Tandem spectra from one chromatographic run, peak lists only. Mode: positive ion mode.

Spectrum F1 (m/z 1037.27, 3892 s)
strong (>30%): 225.043 239.095 285.009 299.061 355.070 359.028
medium (5-30%): 221.084 268.977 281.051 286.010 300.062 344.976 356.070 360.028

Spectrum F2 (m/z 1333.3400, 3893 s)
strong (>30%): 285.009 299.061 355.070 359.028
medium (5-30%): 281.051 283.028 286.010 300.062 341.017 344.976 356.070 360.029 415.036 418.995

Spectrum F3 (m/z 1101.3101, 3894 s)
strong (>30%): 225.043 285.009 299.061 355.070 359.028
medium (5-30%): 167.055 268.977 286.009 287.007 300.062 301.059 356.070 360.028 361.026

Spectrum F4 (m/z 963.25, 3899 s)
strong (>30%): 225.043 239.095 285.009 299.061 359.028
medium (5-30%): 221.084 281.051 291.232 300.062 341.017 344.976 355.070 360.028 361.026

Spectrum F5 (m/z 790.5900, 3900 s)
strong (>30%): 175.133 223.064 225.043 227.201 233.175 239.094 285.009 299.061 300.062 355.070 359.028
medium (5-30%): 286.010 356.069 360.027

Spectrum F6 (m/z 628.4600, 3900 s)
strong (>30%): 227.200
medium (5-30%): 228.204 341.305 342.308 608.570
weak (<5%): 175.133

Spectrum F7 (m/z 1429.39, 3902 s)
strong (>30%): 299.061 300.062 301.059 355.070 359.028 360.028 361.026
medium (5-30%): 344.975 345.975 346.973 356.070 357.068 362.026 418.993

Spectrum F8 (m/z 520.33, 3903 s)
strong (>30%): 130.159 299.061
medium (5-30%): 131.163 149.045 167.055 300.062 301.059 344.976
weak (<5%): 225.043

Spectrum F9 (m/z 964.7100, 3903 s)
strong (>30%): 225.043 239.095 285.009 299.061 355.070 359.028
medium (5-30%): 223.063 286.009 291.231 300.062 344.975 356.070 360.028 361.026

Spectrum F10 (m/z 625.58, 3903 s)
strong (>30%): 341.305 607.566
medium (5-30%): 137.132 267.268 285.278 342.308 608.569

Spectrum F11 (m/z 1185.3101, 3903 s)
strong (>30%): 285.009 299.061 355.070 359.028
medium (5-30%): 268.978 281.051 286.010 300.062 341.017 344.976 356.070 360.028 415.036 418.995

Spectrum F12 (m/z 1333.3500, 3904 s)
strong (>30%): 285.009 299.061 355.070 359.028
medium (5-30%): 281.051 286.009 300.062 341.017 344.976 356.070 360.028 415.036 418.995 429.088

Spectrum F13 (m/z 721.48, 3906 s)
strong (>30%): 343.055 469.196 595.337
medium (5-30%): 175.133 184.073 344.058 375.153 470.199 471.197 596.339 721.477
weak (<5%): 249.013 597.337

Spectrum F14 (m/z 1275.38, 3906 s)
strong (>30%): 299.061
medium (5-30%): 266.998 268.977 281.050 283.027 285.009 286.009 300.062 301.059 344.975 355.069 356.070 359.028 360.029

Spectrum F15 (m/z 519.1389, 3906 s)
strong (>30%): 130.159
medium (5-30%): 73.048 91.058 131.163 149.045 167.055 299.061 300.062
weak (<5%): 89.060 344.976

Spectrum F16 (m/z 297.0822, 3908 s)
strong (>30%): 130.159
medium (5-30%): 131.163 144.175 281.051 283.030
weak (<5%): 284.031

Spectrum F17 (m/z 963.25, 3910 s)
strong (>30%): 225.043 239.095 285.009 299.061 359.028
medium (5-30%): 221.084 281.051 286.009 291.231 300.062 341.017 344.976 355.069 360.028

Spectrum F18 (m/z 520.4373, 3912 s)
strong (>30%): 130.159 299.061
medium (5-30%): 73.048 91.058 131.163 149.045 167.055 225.043 300.062 301.059 344.976
weak (<5%): 89.060

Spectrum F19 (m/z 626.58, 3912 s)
strong (>30%): 227.200 341.305
medium (5-30%): 285.279 342.308 607.566

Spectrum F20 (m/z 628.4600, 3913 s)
strong (>30%): 227.200
medium (5-30%): 228.204 341.305 342.308

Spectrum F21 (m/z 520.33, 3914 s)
strong (>30%): 130.159 299.061
medium (5-30%): 131.162 149.045 167.055 225.043 300.062 301.059 344.976

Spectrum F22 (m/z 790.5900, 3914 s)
strong (>30%): 175.133 184.073 223.063 225.043 227.200 233.174 285.008 299.061 355.069 359.027
medium (5-30%): 239.095 300.062 356.071 360.027

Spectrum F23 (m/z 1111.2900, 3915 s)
strong (>30%): 239.095 285.009 299.061 355.070 359.028
medium (5-30%): 268.978 281.051 286.010 300.062 341.017 344.976 356.070 360.028 418.995

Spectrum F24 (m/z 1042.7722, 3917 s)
strong (>30%): 149.045 167.055 225.043 239.095 285.009 286.009 287.007 299.061 300.062 301.059 355.070 359.028 360.028 361.026

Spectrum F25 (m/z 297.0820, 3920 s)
strong (>30%): 130.159 283.030
medium (5-30%): 73.047 91.058 131.163 144.175 225.043 266.998 281.050 284.031 285.029
weak (<5%): 265.019

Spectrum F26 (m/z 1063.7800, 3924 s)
strong (>30%): 149.045 167.055 175.133 223.063 225.043 239.095 285.009 299.062 300.062 355.070 359.028
medium (5-30%): 149.024 268.977 360.029

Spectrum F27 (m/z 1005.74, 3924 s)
strong (>30%): 157.122 167.055 175.133 223.063 225.043 239.095 285.009 297.257 299.062 355.071 359.028
medium (5-30%): 177.164 233.175 300.063

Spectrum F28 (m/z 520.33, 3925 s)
strong (>30%): 130.159 299.061
medium (5-30%): 131.163 149.045 167.055 225.043 300.062 301.059 344.976
weak (<5%): 223.064 281.050

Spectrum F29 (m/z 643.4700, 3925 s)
strong (>30%): 135.117 173.132 177.164 255.232 259.242 357.242 385.237 643.473
medium (5-30%): 174.136 189.163 227.200 260.245 269.226 386.239

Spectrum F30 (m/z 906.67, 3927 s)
strong (>30%): 285.009 299.061 355.070 359.028 360.028
medium (5-30%): 225.043 239.095 268.978 286.009 287.007 300.062 356.070 357.068 361.026

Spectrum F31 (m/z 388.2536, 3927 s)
strong (>30%): 89.060 133.086 223.063 225.043 299.061
medium (5-30%): 73.047 149.045 167.055 224.064 226.043 227.022 281.050 285.008 300.062

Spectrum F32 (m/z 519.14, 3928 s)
strong (>30%): 130.159
medium (5-30%): 73.048 91.058 131.163 149.045 167.055 299.061 300.062 344.976
weak (<5%): 89.060 225.043

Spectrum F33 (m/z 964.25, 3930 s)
strong (>30%): 225.043 239.095 285.009 299.061 359.028
medium (5-30%): 221.084 281.050 286.010 300.062 301.059 344.975 355.070 360.028 361.026

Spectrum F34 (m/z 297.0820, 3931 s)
strong (>30%): 130.159 283.030
medium (5-30%): 73.047 131.163 144.175 266.998 281.050 284.030
weak (<5%): 91.058 285.029

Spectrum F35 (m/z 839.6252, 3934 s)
strong (>30%): 117.091 175.133 227.200
medium (5-30%): 118.095 130.159 157.122 159.138 176.136 228.204 233.174 359.028
weak (<5%): 133.086 299.060 367.268

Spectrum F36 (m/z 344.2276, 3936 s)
strong (>30%): 89.060 133.086
medium (5-30%): 98.985 130.159
weak (<5%): 90.064 177.112

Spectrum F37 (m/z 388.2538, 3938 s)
strong (>30%): 89.060 133.086 225.043 299.061
medium (5-30%): 73.048 149.045 167.055 223.064 226.043 227.021 283.029 300.062 301.059
weak (<5%): 87.045

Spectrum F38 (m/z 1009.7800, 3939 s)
strong (>30%): 149.045 167.055 225.043 239.095 285.009 299.061 355.070 359.028
medium (5-30%): 221.084 226.043 240.095 300.062 301.059 360.028

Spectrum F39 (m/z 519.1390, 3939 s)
strong (>30%): 130.159 299.061
medium (5-30%): 73.048 91.058 131.163 149.045 167.055 225.043 300.062 344.976

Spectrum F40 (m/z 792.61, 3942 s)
strong (>30%): 175.133 233.174
medium (5-30%): 223.063 225.043 227.200 255.232 285.009 299.062 324.987 344.974 355.070 357.069 359.030 383.352

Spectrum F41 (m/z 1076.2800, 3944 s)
strong (>30%): 149.045 167.055 225.043 239.095 285.009 299.061 355.070 359.028
medium (5-30%): 221.084 286.009 300.062 301.059 344.975 360.028

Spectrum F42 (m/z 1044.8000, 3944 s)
strong (>30%): 221.084 225.043 239.095 285.009 299.061 355.070 359.028
medium (5-30%): 226.043 227.022 240.095 281.051 300.062 301.059 360.028

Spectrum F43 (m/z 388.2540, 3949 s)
strong (>30%): 89.060 133.086 225.043
medium (5-30%): 167.055 223.064 226.043 299.062 300.062
weak (<5%): 87.045 90.064 129.055

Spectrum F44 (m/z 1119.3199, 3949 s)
strong (>30%): 239.095 285.009 299.062 355.070 359.028
medium (5-30%): 240.095 281.051 286.009 300.061 301.059 344.976 356.070 360.028 361.025

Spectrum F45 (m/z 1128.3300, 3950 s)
strong (>30%): 167.055 225.043 239.095 285.009 299.061 355.070 359.028
medium (5-30%): 221.084 226.043 227.022 240.095 286.010 300.062 360.028

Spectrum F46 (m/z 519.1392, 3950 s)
strong (>30%): 130.159
medium (5-30%): 73.048 91.058 131.163 149.045 167.055 299.062 300.062 344.976
weak (<5%): 89.060 225.043

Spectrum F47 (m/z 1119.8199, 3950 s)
strong (>30%): 167.055 221.084 225.043 239.095 285.009 299.061 359.028
medium (5-30%): 226.043 227.022 240.095 300.062 301.059 355.070 360.028

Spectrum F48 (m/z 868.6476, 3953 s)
strong (>30%): 157.122 175.133 227.200 233.175 533.254 592.267 593.276
medium (5-30%): 130.159 184.074 225.043 255.232 285.009 299.062 359.029

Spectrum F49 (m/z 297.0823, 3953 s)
strong (>30%): 130.159 283.030
medium (5-30%): 73.047 91.058 131.163 144.175 225.043 265.019 266.999 281.051 284.031 285.029
weak (<5%): 116.144

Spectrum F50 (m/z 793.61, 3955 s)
strong (>30%): 175.133 221.086 225.043 227.201 233.175 299.063 355.069
medium (5-30%): 209.012 239.096 281.051 285.009 300.061 359.029 429.086

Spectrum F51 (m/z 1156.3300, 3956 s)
strong (>30%): 239.095 285.009 299.061 355.070 359.028
medium (5-30%): 240.095 281.051 286.009 300.062 301.059 344.975 356.070 360.028 361.026

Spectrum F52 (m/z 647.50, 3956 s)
strong (>30%): 135.117 177.164 189.164 259.242 269.226 361.273 389.268 647.506
medium (5-30%): 149.132 173.132 175.133 260.245 362.276 390.273

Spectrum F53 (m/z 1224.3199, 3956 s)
strong (>30%): 225.043 239.095 285.009 299.061 355.070 359.028
medium (5-30%): 221.084 226.043 286.009 300.062 301.059 344.975 360.028 361.026

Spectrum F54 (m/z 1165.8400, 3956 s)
strong (>30%): 167.055 225.043 239.095 285.009 299.061 359.028
medium (5-30%): 221.084 226.043 227.022 240.095 300.062 301.059 355.070 360.028

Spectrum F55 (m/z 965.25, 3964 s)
strong (>30%): 225.043 239.095 285.009 299.061 300.062 359.028
medium (5-30%): 221.084 281.051 286.009 301.059 344.975 355.070 360.029 361.026

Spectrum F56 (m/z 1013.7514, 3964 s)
strong (>30%): 157.122 175.133 225.043 233.175 285.009 299.061 359.028
medium (5-30%): 167.056 239.095 259.242 300.062 355.070 360.029 649.516

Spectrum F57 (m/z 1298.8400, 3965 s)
strong (>30%): 225.043 239.095 285.009 299.062 355.070 359.028
medium (5-30%): 221.084 240.096 286.009 300.062 301.059 344.975 360.028 361.026

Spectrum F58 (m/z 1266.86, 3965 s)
strong (>30%): 285.009 299.062 355.070 359.028
medium (5-30%): 268.978 281.051 286.009 300.061 301.058 341.017 344.976 356.070 360.028 361.025

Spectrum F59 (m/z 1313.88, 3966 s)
strong (>30%): 221.084 225.043 239.095 285.009 299.061 355.070 359.028
medium (5-30%): 226.043 227.022 240.095 281.051 300.062 301.059 360.028

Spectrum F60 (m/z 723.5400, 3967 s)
strong (>30%): 157.122 175.133 199.169 227.200 233.175 495.266
medium (5-30%): 171.138 184.073 247.207 255.232 299.062 496.270 551.328 721.471

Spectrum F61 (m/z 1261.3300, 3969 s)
strong (>30%): 225.043 239.095 285.009 299.061 355.070 359.028
medium (5-30%): 221.084 240.095 286.009 300.062 301.059 344.975 360.029 361.026

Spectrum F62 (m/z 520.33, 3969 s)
strong (>30%): 130.159 299.062
medium (5-30%): 131.162 149.045 167.055 300.062 301.059 344.976
weak (<5%): 225.043

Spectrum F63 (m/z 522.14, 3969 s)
strong (>30%): 130.159
medium (5-30%): 131.162 149.045 167.055 223.063 225.043 299.061 300.062 301.059
weak (<5%): 345.976 346.974

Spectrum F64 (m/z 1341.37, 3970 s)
strong (>30%): 285.009 299.061 355.070 359.028
medium (5-30%): 281.051 286.009 300.062 301.059 341.017 344.975 356.070 357.068 360.028 361.025

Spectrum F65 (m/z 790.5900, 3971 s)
strong (>30%): 175.133 227.200 233.174
medium (5-30%): 184.073 225.041 227.022 228.205 255.232 299.060 309.277 357.353 359.027 576.643 738.077

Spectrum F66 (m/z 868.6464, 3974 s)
strong (>30%): 157.122 175.133 227.201 233.174
medium (5-30%): 130.159 149.024 159.138 255.232 285.009 291.217 563.376 579.536 621.420 679.457

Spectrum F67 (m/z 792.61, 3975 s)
strong (>30%): 175.133 227.200 233.174
medium (5-30%): 173.117 184.937 225.041 283.262 285.007 299.060 343.261 355.070 359.031 368.956 629.251

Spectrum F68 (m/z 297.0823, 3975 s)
strong (>30%): 130.159
medium (5-30%): 73.048 131.163 144.175 281.050 283.030 284.031
weak (<5%): 266.999 285.028

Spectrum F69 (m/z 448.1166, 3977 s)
strong (>30%): 73.048 91.058
medium (5-30%): 74.047 75.044 149.024 149.045 150.044 167.055 168.056 225.043 226.043 359.027 360.030 361.026

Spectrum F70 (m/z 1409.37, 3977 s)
strong (>30%): 221.084 225.043 239.095 285.009 299.061 355.070 359.028
medium (5-30%): 227.022 286.009 300.062 301.059 344.975 360.028 361.025

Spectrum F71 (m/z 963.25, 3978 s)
strong (>30%): 225.043 239.095 285.009 299.061 359.028
medium (5-30%): 221.084 281.050 300.062 301.059 344.976 355.070 360.028 361.026 415.037

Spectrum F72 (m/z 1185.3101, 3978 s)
strong (>30%): 285.009 299.061 355.069 359.028
medium (5-30%): 268.978 281.051 286.010 300.062 341.017 344.976 356.070 360.028 415.036 418.995

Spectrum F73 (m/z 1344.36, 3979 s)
strong (>30%): 225.043 239.095 285.009 299.061 300.062 355.070 359.028
medium (5-30%): 221.084 226.043 227.022 240.095 286.009 301.059 360.028

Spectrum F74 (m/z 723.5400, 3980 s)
strong (>30%): 157.122 175.133 184.073 199.169 227.200 233.175 299.061 495.266 496.269 551.329
medium (5-30%): 171.138 223.064 439.202 552.332

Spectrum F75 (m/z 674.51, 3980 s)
strong (>30%): 227.200
medium (5-30%): 149.023 175.133 228.204

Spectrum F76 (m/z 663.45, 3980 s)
strong (>30%): 439.203 495.266 496.269
medium (5-30%): 175.133 227.200 383.140 440.206 497.272 551.328 552.331

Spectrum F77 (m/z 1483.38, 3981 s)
strong (>30%): 225.043 239.095 285.009 299.061 355.070 359.028
medium (5-30%): 221.084 240.095 286.009 300.062 301.059 344.975 360.028 361.026

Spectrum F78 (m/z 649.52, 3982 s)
strong (>30%): 177.164 259.242 649.519
medium (5-30%): 135.117 157.122 175.133 189.163 261.257 269.226 359.027 363.289 364.292 391.284 405.299

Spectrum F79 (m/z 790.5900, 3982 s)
strong (>30%): 175.133 227.200 233.175 285.008 309.278
medium (5-30%): 225.043 228.203 283.263 299.062 300.061 355.068 356.071 359.027 788.020

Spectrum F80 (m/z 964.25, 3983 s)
strong (>30%): 225.043 239.095 285.009 299.061 359.028
medium (5-30%): 221.084 281.050 286.010 300.062 301.059 344.976 355.070 360.028 361.026

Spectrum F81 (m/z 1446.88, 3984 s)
strong (>30%): 221.084 225.043 239.095 285.009 299.061 355.070 359.028
medium (5-30%): 227.021 286.009 300.061 301.059 344.975 360.028 361.026

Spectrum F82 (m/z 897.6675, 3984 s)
strong (>30%): 157.122 175.133 233.175
medium (5-30%): 130.159 159.138 167.055 176.136 225.043 227.201 239.095 285.009 299.062 355.070 359.028

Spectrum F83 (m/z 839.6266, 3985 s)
strong (>30%): 117.091 157.122 175.133 227.200
medium (5-30%): 116.079 118.095 133.086 149.023 159.138 176.136 228.204 233.174 563.375 679.461

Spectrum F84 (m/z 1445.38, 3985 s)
strong (>30%): 299.061 355.070 359.028
medium (5-30%): 300.061 301.059 341.016 342.995 344.975 356.070 357.068 360.028 361.025 415.036 418.994

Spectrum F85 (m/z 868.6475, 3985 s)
strong (>30%): 157.122 175.133 227.200 233.175 593.275
medium (5-30%): 149.023 255.231 285.009 299.062 505.334 533.254 592.268 679.458 737.503

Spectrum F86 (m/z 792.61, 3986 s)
strong (>30%): 175.133 233.175
medium (5-30%): 176.136 227.201 228.204 234.177 255.234 283.263 285.007 299.060 309.279 355.068 545.494 616.830

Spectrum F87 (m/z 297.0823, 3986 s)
strong (>30%): 130.159 283.030
medium (5-30%): 73.048 91.058 131.163 144.175 266.998 281.050 284.031 285.029
weak (<5%): 116.144 225.043 265.019

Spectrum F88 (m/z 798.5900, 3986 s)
strong (>30%): 167.034 227.200 796.547
medium (5-30%): 168.037 175.133 225.043 228.204 233.174 299.062 795.543
weak (<5%): 223.063 285.009 291.215 355.070

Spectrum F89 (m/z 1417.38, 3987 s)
strong (>30%): 221.084 225.043 239.095 285.009 299.061 355.070 359.028
medium (5-30%): 226.043 227.022 286.009 300.062 301.059 344.975 360.028

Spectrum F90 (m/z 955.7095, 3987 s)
strong (>30%): 135.117 259.242 649.519 650.522 651.533 652.537
medium (5-30%): 149.132 175.133 177.164 260.245 261.257 363.289 391.284 653.545

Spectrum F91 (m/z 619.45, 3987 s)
strong (>30%): 157.122 175.133 227.200 233.174
medium (5-30%): 130.159 133.086 149.023 159.138 176.136 199.169 228.203 228.268 229.141 495.834

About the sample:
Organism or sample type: Theonella swinhoei
Instrument: Q Exactive
Preparation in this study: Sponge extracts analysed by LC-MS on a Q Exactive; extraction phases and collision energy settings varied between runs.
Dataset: Theonella swinhoei (white chemotype)
